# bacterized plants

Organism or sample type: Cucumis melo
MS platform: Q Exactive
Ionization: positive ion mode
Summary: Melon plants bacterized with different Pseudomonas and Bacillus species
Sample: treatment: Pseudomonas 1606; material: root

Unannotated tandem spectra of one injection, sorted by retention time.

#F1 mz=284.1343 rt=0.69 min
122.009 100
88.022 38
138.063 11
85.029 4
137.060 3
130.050 3

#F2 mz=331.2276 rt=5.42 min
141.055 100
331.223 51
123.117 21
121.101 21
275.163 20
197.118 20
109.101 19
195.102 19
95.086 18
135.117 18
149.132 17
93.070 14
173.133 12
163.148 11
177.091 11
137.133 11
81.070 11
187.112 10
203.179 7
155.070 7
189.118 6
123.044 6

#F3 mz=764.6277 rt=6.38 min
86.097 100
245.186 34
503.422 15
475.426 15
199.181 9
227.176 8
634.514 5
521.432 5
132.102 4
200.165 4

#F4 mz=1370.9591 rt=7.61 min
495.266 100
663.455 73
664.459 59
439.203 59
607.391 57
496.269 51
551.328 47
608.394 40
552.332 28
383.140 22
440.209 17
384.144 9
327.078 5
1134.283 3
600.403 3
809.712 3
708.518 3
1170.174 3
709.516 3
820.387 3
700.622 3
1259.332 3
